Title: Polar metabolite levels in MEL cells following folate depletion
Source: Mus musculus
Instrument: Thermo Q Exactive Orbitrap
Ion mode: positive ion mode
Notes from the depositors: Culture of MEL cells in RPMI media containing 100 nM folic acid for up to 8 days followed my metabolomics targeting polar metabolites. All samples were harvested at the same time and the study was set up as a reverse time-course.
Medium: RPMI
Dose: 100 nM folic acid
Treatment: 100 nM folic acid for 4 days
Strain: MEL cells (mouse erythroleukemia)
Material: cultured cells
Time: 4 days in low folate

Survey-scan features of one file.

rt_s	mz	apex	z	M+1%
359	200.032	1.1e5	-	-
359	100.112	8.9e4	-	-
359	162.008	7.9e4	-	-
359	372.154	7.8e4	-	-
359	236.164	6.2e4	-	-
359	770.604	6.2e4	-	-
361	167.154	5.2e5	1	14
361	162.132	1.2e5	-	-
361	247.166	9.7e4	-	-
361	141.123	8.8e4	-	-
361	157.170	8.7e4	-	-
361	305.171	6.8e4	-	-
361	416.373	6.1e4	-	-
361	307.044	6.0e4	-	-
362	190.107	4.9e5	-	-
362	162.084	4.5e5	-	-
362	87.100	4.0e5	-	-
362	194.085	3.5e5	-	-
362	236.124	2.3e5	-	-
362	163.073	2.1e5	-	-
362	469.436	2.1e5	1	25
362	127.072	1.4e5	-	-
362	162.087	1.3e5	-	-
362	218.113	1.3e5	-	-
362	252.102	1.2e5	-	-
362	212.164	1.2e5	-	-
362	291.070	1.2e5	-	-
362	133.099	1.1e5	-	-
362	116.045	1.1e5	-	-
362	203.103	9.5e4	-	-
362	360.977	9.0e4	-	-
362	162.145	8.2e4	-	-
362	782.566	6.7e4	-	-
362	343.295	6.7e4	-	-
362	165.114	6.3e4	-	-
362	288.113	6.1e4	-	-
362	272.138	6.1e4	-	-
364	137.046	5.5e5	-	-
364	370.233	2.2e5	1	24
364	131.053	1.8e5	-	-
364	773.623	8.6e4	-	-
364	114.055	8.6e4	-	-
364	282.221	6.0e4	-	-
364	261.121	5.9e4	-	-
365	138.122	8.9e4	-	-
365	162.998	8.2e4	-	-
365	125.107	7.6e4	-	-
365	91.743	7.2e4	-	-
365	704.521	6.8e4	-	-
365	173.128	6.7e4	-	-
365	308.186	6.4e4	-	-
365	200.128	6.0e4	-	-
365	359.290	5.9e4	-	-
365	314.269	5.6e4	-	-
367	132.097	2.0e5	-	-
367	116.126	1.4e5	-	-
367	83.060	5.5e4	-	-
367	458.275	5.5e4	-	-
368	269.088	3.3e5	-	-
368	160.181	6.9e4	-	-
368	207.124	5.8e4	-	-
369	184.133	5.9e4	-	-
371	138.049	7.6e5	-	-
371	258.108	8.3e4	-	-
371	180.102	6.2e4	-	-
371	183.149	5.6e4	-	-
371	390.203	5.5e4	-	-
374	166.098	5.6e4	-	-
375	342.227	6.0e4	-	-
377	199.180	3.8e5	-	-
377	151.057	7.8e4	-	-
377	170.118	5.6e4	-	-
378	189.074	2.1e5	-	-
378	150.051	8.2e4	-	-
378	570.457	8.1e4	-	-
378	139.018	7.5e4	-	-
378	146.060	6.8e4	-	-
378	614.482	5.3e4	-	-
380	210.061	5.7e5	-	-
380	185.165	4.0e5	-	-
380	207.061	3.5e5	-	-
380	176.113	1.4e5	-	-
380	165.114	6.4e4	-	-
380	157.170	6.0e4	-	-
380	146.027	5.6e4	-	-
380	428.084	8.0e4	-	-
380	410.073	5.8e4	-	-
381	158.068	5.7e5	-	-
381	199.107	5.3e5	-	-
381	155.075	1.1e5	-	-
381	162.112	9.8e4	-	-
381	332.163	8.0e4	-	-
381	150.053	7.8e4	-	-
381	171.186	7.2e4	-	-
381	198.104	5.5e4	-	-
382	104.053	2.1e5	-	-
384	109.063	2.2e5	-	-
384	279.046	9.0e4	-	-
384	243.053	6.6e4	-	-
384	127.087	5.8e4	-	-
385	155.069	6.0e5	-	-
385	235.092	3.2e5	-	-
385	182.190	2.3e5	-	-
385	215.131	1.1e5	-	-
385	157.071	1.1e5	-	-
385	140.044	1.0e5	-	-
385	172.067	6.5e4	-	-
387	148.043	2.0e5	-	-
387	154.056	1.7e5	-	-
387	238.092	1.7e5	-	-
387	203.103	1.5e5	-	-
387	426.187	1.3e5	1	10
387	159.092	1.1e5	-	-
387	215.016	5.4e4	-	-
390	264.155	1.4e5	-	-
390	102.055	9.3e4	-	-
390	353.191	7.4e4	1	12
391	371.147	2.9e5	-	-
391	365.172	2.2e5	-	-
391	234.982	1.2e5	-	-
391	120.065	8.2e4	-	-
391	266.160	7.1e4	-	-
391	570.457	6.7e4	-	-
391	377.162	2.5e5	1	15
393	325.160	1.7e5	-	-
393	228.098	1.0e5	-	-
393	467.167	8.7e4	-	-
394	371.128	7.2e5	1	15
394	260.053	6.2e5	1	10
394	326.070	1.2e5	-	-
394	348.052	8.0e4	-	-
394	82.014	7.0e4	-	-
394	340.267	6.2e4	-	-
394	293.151	3.9e5	1	12
394	370.132	1.8e5	-	-
395	138.055	5.8e5	-	-
395	144.065	4.7e5	-	-
395	126.055	2.5e5	-	-
395	168.065	2.0e5	-	-
395	248.093	1.7e5	-	-
395	230.083	1.6e5	-	-
395	680.479	7.2e4	-	-
395	343.097	5.9e4	-	-
397	310.197	1.7e5	-	-
397	244.092	1.6e5	-	-
397	465.169	1.0e5	-	-
397	171.185	6.0e4	-	-
397	203.183	5.7e4	-	-
397	275.232	5.5e4	-	-
398	292.155	1.0e5	-	-
398	245.160	8.5e4	-	-
398	206.091	6.5e4	-	-
401	262.068	1.2e5	-	-
401	118.123	1.1e5	-	-
401	328.086	1.0e5	-	-
401	250.109	9.8e4	-	-
401	139.018	6.2e4	-	-
403	246.094	7.3e5	1	13
403	200.128	5.4e4	-	-
406	90.091	2.0e5	-	-
406	269.170	5.6e4	-	-
407	166.107	2.1e5	-	-
407	164.067	7.5e4	-	-
411	178.123	2.5e5	-	-
411	190.012	2.4e5	-	-
411	153.054	7.2e4	-	-
411	286.105	6.2e4	-	-
411	680.479	6.0e4	-	-
412	429.245	1.3e5	-	-
413	156.150	3.0e5	-	-
413	197.114	1.6e5	-	-
413	240.156	8.8e4	-	-
414	217.191	1.5e5	-	-
414	128.953	1.2e5	-	-
416	203.139	2.1e5	-	-
416	129.102	6.4e4	-	-
417	222.055	5.4e4	-	-
419	157.170	8.1e4	-	-
420	117.139	8.7e4	-	-
420	245.149	6.6e4	-	-
420	286.661	7.9e4	-	-
422	158.154	6.9e5	-	-
422	186.196	1.6e5	-	-
422	168.077	1.4e5	-	-
422	177.088	1.1e5	-	-
424	159.168	8.0e4	-	-
424	154.134	6.8e4	-	-
426	264.155	2.0e5	1	20
426	166.052	2.0e5	-	-
426	257.074	1.2e5	-	-
426	206.077	9.1e4	-	-
426	145.170	7.8e4	-	-
426	159.157	7.1e4	-	-
426	198.087	6.7e4	-	-
426	199.001	6.1e4	-	-
427	280.150	1.3e5	-	-
429	181.028	7.7e5	1	7
429	188.176	7.1e5	-	-
429	140.002	6.7e5	-	-
429	142.035	3.9e5	1	16
429	89.107	3.7e5	-	-
429	149.013	1.3e5	-	-
429	98.975	1.2e5	-	-
429	230.006	1.1e5	-	-
429	158.012	1.1e5	-	-
429	204.995	9.1e4	-	-
429	206.992	6.7e4	-	-
429	241.079	6.2e4	-	-
429	163.968	5.9e4	-	-
429	184.046	5.7e4	-	-
431	72.081	6.0e5	-	-
431	371.192	1.7e5	-	-
431	129.139	1.4e5	-	-
431	307.122	1.3e5	1	8
431	125.025	1.1e5	-	-
431	160.181	8.3e4	-	-
431	274.106	7.7e4	-	-
431	246.074	7.6e4	-	-
431	240.207	7.4e4	-	-
431	151.012	6.0e4	-	-
431	230.186	6.0e4	-	-
431	253.067	5.8e4	-	-
431	186.160	5.7e4	-	-
431	118.082	5.6e4	-	-
432	312.120	6.0e4	-	-
433	250.139	4.6e5	-	-
433	248.113	4.4e5	-	-
433	234.145	4.0e5	-	-
433	188.055	3.3e5	-	-
433	227.064	3.2e5	-	-
433	172.060	2.3e5	-	-
433	284.074	2.3e5	-	-
433	327.166	2.2e5	-	-
433	170.092	1.9e5	-	-
433	84.044	1.3e5	-	-
433	367.197	1.2e5	-	-
433	341.182	1.1e5	-	-
433	396.087	9.7e4	-	-
433	288.203	9.7e4	-	-
433	253.129	9.6e4	-	-
433	219.080	8.1e4	-	-
433	281.076	6.7e4	-	-
434	374.105	6.3e5	1	11
434	261.144	5.3e5	1	15
434	316.102	4.5e5	1	18
434	357.176	2.1e5	-	-
434	346.054	1.6e5	-	-
434	390.079	1.2e5	-	-
436	334.113	7.5e5	1	9
436	397.181	7.1e5	1	15
436	307.149	5.3e5	1	17
436	165.066	4.6e5	-	-
436	311.087	3.8e5	1	14
436	146.980	3.8e5	-	-
436	123.097	3.0e5	-	-
436	467.187	2.4e5	1	17
436	148.060	2.1e5	-	-
436	176.038	1.9e5	-	-
436	320.145	1.7e5	-	-
436	304.150	1.7e5	-	-
436	146.027	1.1e5	-	-
436	188.092	1.0e5	-	-
436	314.123	9.7e4	-	-
436	250.051	8.9e4	-	-
436	257.186	8.5e4	-	-
436	174.076	8.3e4	-	-
436	281.113	8.2e4	-	-
436	228.123	8.0e4	-	-
436	252.144	7.8e4	-	-
436	475.216	7.5e4	-	-
436	304.175	7.5e4	-	-
436	230.102	7.3e4	-	-
436	236.998	6.6e4	-	-
436	172.097	5.9e4	-	-
437	282.083	3.3e5	-	-
437	377.155	2.1e5	-	-
438	182.165	7.3e5	-	-
438	141.139	4.8e5	-	-
438	307.113	4.5e5	1	12
438	116.036	3.0e5	-	-
438	131.118	1.8e5	-	-
438	392.118	1.6e5	-	-
438	179.049	1.4e5	-	-
438	284.099	1.2e5	-	-
438	343.174	1.1e5	-	-
438	313.175	9.0e4	-	-
438	103.956	8.9e4	-	-
438	330.191	8.2e4	-	-
438	747.607	6.6e4	-	-
438	256.227	6.5e4	-	-
438	428.084	6.4e4	-	-
438	292.284	6.3e4	-	-
438	238.180	6.1e4	-	-
438	173.056	6.1e4	-	-
438	364.087	5.7e4	-	-
438	288.180	5.6e4	-	-
440	210.196	7.6e5	-	-
440	158.045	5.6e5	-	-
440	760.584	5.1e5	-	-
440	786.599	2.6e5	-	-
440	212.212	2.1e5	-	-
440	183.149	1.4e5	-	-
440	358.106	1.1e5	-	-
440	260.197	1.0e5	-	-
440	313.237	9.0e4	-	-
440	299.053	8.8e4	-	-
440	254.175	8.0e4	-	-
440	281.135	6.9e4	-	-
440	294.122	6.0e4	-	-
440	266.090	5.9e4	-	-
440	330.069	5.5e4	-	-
440	288.112	5.5e4	-	-
441	489.358	6.7e4	-	-
442	242.125	7.7e5	-	-
442	241.117	6.8e5	-	-
442	219.019	3.3e5	-	-
442	746.603	2.0e5	-	-
442	120.066	2.0e5	-	-
442	262.091	1.4e5	-	-
442	356.122	1.3e5	-	-
442	400.254	1.2e5	-	-
442	292.114	1.2e5	-	-
442	337.171	1.1e5	-	-
442	279.093	1.0e5	-	-
442	355.116	9.2e4	-	-
442	253.103	9.2e4	-	-
442	432.280	9.1e4	-	-
442	255.008	8.1e4	-	-
442	502.393	7.9e4	-	-
442	359.181	7.7e4	-	-
442	311.221	7.4e4	-	-
442	281.175	7.4e4	-	-
442	326.196	7.3e4	-	-
442	279.046	7.3e4	-	-
442	287.196	6.8e4	-	-
442	360.216	6.8e4	-	-
442	363.096	6.4e4	-	-
442	354.227	6.2e4	-	-
442	328.248	6.0e4	-	-
442	414.246	6.0e4	-	-
444	328.161	9.9e4	-	-
445	116.112	7.2e5	-	-
445	130.159	7.2e5	-	-
445	116.056	4.4e5	-	-
445	116.080	3.7e5	-	-
445	122.080	3.6e5	-	-
445	116.081	3.5e5	-	-
445	185.092	3.2e5	-	-
445	160.034	2.9e5	-	-
445	116.085	2.7e5	-	-
445	221.017	2.4e5	-	-
445	329.098	2.0e5	1	5
445	140.126	2.0e5	-	-
445	290.134	1.7e5	-	-
445	75.100	1.6e5	-	-
445	116.052	1.5e5	-	-
445	310.176	1.4e5	-	-
445	300.202	1.3e5	-	-
445	295.129	1.0e5	-	-
445	339.179	1.0e5	-	-
445	530.274	9.8e4	-	-
445	407.177	9.3e4	-	-
445	439.100	9.1e4	-	-
445	381.153	9.1e4	-	-
445	372.274	9.0e4	-	-
445	358.223	9.0e4	-	-
445	358.233	8.7e4	-	-
445	434.141	7.7e4	-	-
445	281.113	7.7e4	-	-
445	314.269	7.5e4	-	-
445	310.108	6.6e4	-	-
445	308.185	6.6e4	-	-
445	288.180	6.5e4	-	-
447	354.202	3.6e5	1	19
447	228.086	3.6e5	-	-
447	124.087	3.5e5	-	-
447	122.089	3.4e5	-	-
447	237.147	3.3e5	-	-
447	114.111	2.3e5	-	-
447	170.096	2.2e5	-	-
447	353.120	2.2e5	1	33
447	144.138	2.0e5	-	-
447	154.026	1.6e5	-	-
447	82.014	1.5e5	-	-
447	122.120	1.4e5	-	-
447	526.432	1.3e5	-	-
447	91.743	1.0e5	-	-
447	333.172	9.0e4	-	-
447	512.416	8.5e4	-	-
447	352.061	8.2e4	-	-
447	254.211	7.9e4	-	-
447	441.134	7.9e4	-	-
447	359.254	7.5e4	-	-
448	501.389	1.2e5	-	-
449	217.118	8.1e5	-	-
449	327.158	7.0e5	-	-
449	116.030	6.2e5	-	-
449	138.053	6.1e5	-	-
449	121.087	3.8e5	-	-
449	245.113	3.0e5	-	-
